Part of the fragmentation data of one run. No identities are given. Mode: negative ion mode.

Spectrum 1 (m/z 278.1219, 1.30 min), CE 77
strong (>30%): 135.0759 120.0569 61.9884
medium (5-30%): 160.0495 121.9441
weak (<5%): 175.0685 148.9562 59.0139

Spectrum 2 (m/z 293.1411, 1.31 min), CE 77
strong (>30%): 236.1055 221.1548 220.1469 135.0759
medium (5-30%): 175.0680 122.9758 71.0139 61.9883
weak (<5%): 235.1335 207.1393 192.1158 79.9573

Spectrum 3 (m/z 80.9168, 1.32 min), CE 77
strong (>30%): 80.9169
weak (<5%): 80.9652

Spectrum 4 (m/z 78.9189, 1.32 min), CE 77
strong (>30%): 78.9189

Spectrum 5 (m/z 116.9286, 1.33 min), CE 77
strong (>30%): 116.9286 99.9258
weak (<5%): 59.0139

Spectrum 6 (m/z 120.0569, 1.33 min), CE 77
strong (>30%): 120.0570
medium (5-30%): 91.0586 79.9574 61.9884
weak (<5%): 75.0639 59.8872 57.8972

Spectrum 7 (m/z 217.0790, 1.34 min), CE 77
strong (>30%): 135.0759
medium (5-30%): 59.0139
weak (<5%): 174.9924 61.9884

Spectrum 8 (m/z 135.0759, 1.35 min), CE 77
strong (>30%): 135.0760
weak (<5%): 106.0778 89.0429 76.0017

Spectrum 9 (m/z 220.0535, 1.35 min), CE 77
strong (>30%): 61.9884
medium (5-30%): 135.0760 101.9809

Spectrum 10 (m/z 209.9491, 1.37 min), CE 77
strong (>30%): 61.9884
medium (5-30%): 209.9491

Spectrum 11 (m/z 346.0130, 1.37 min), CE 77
strong (>30%): 193.0345 188.9516 144.9618 135.0759
medium (5-30%): 61.9884
weak (<5%): 89.9491 74.9619

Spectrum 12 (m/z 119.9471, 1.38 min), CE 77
strong (>30%): 91.0586 79.9574 61.9884
medium (5-30%): 103.0199 75.0637 47.9385 46.9248

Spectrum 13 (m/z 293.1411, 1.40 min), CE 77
strong (>30%): 135.0759
medium (5-30%): 236.1057 221.1548 220.1470 175.0682 146.9659 122.9758 79.9575 61.9884
weak (<5%): 174.9928

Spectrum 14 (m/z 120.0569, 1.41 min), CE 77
strong (>30%): 120.0570
medium (5-30%): 91.0586 61.9884
weak (<5%): 82.1158 79.9574 78.9896 75.0637 46.0015

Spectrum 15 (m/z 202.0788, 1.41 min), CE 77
strong (>30%): 158.9775
medium (5-30%): 59.0139
weak (<5%): 121.0296 117.9287

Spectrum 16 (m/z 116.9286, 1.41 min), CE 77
strong (>30%): 116.9286 99.9258
weak (<5%): 59.0138

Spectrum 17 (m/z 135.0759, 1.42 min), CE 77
strong (>30%): 135.0760
weak (<5%): 109.9421 106.0777 99.9986 89.0429 84.0774 64.9750

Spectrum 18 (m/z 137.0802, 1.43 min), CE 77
strong (>30%): 137.0803 111.9376 94.9807
medium (5-30%): 110.9455 109.9421 99.9259 93.0347 79.9575 78.9592 76.9703 66.0098 65.9987 61.9885
weak (<5%): 75.9652

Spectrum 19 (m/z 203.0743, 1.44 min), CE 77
strong (>30%): 158.9773
medium (5-30%): 82.9173 82.0255 71.9017 59.0139 58.9190

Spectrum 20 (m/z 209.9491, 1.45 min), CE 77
strong (>30%): 61.9884
medium (5-30%): 209.9492
weak (<5%): 124.9717

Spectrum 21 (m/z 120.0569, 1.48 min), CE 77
strong (>30%): 120.0569
medium (5-30%): 91.0586
weak (<5%): 79.9574 61.9883 60.9887

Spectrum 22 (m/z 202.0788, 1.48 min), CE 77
strong (>30%): 158.9774
medium (5-30%): 117.9288 59.0139
weak (<5%): 61.9884

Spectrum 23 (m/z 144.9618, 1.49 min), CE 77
strong (>30%): 140.8556 118.0302 101.0609 96.8855 85.1029 71.0141

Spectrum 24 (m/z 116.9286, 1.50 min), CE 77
strong (>30%): 116.9287
medium (5-30%): 99.9258
weak (<5%): 59.0139

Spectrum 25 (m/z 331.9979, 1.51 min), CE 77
strong (>30%): 190.9487 146.9589 120.0569 61.9884
medium (5-30%): 180.0126 178.0157 122.9759 121.9443 119.9469 94.9253 79.9573
weak (<5%): 230.9419 76.9589

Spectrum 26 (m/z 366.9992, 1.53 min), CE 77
strong (>30%): 188.9518 144.9618 61.9884
medium (5-30%): 363.0613 362.2863 266.0711 146.9664 146.9590 122.9759 80.9653 79.9574 59.0747 59.0140

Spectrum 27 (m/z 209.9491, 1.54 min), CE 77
strong (>30%): 61.9884
medium (5-30%): 209.9492
weak (<5%): 124.9717

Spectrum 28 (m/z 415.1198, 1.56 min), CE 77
strong (>30%): 188.9515 144.9618 122.9756
medium (5-30%): 308.7237 126.9377 79.9575 72.0013 61.9885 59.0140
weak (<5%): 249.1643 229.1173 187.9386 120.0901

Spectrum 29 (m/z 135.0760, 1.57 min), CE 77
strong (>30%): 135.0760 109.9422
medium (5-30%): 61.9884
weak (<5%): 107.0504 106.0775 99.9258 89.0429 80.9651 79.9574 66.0099

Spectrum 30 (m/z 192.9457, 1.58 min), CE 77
strong (>30%): 148.9560
weak (<5%): 192.9457

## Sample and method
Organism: Mus musculus
Acquired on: Thermo orbitrap exploris 240
Material: differentiated brown adipocytes
Treatment: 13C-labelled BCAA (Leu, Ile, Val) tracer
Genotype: control (empty vector)
Time: 2 h
Run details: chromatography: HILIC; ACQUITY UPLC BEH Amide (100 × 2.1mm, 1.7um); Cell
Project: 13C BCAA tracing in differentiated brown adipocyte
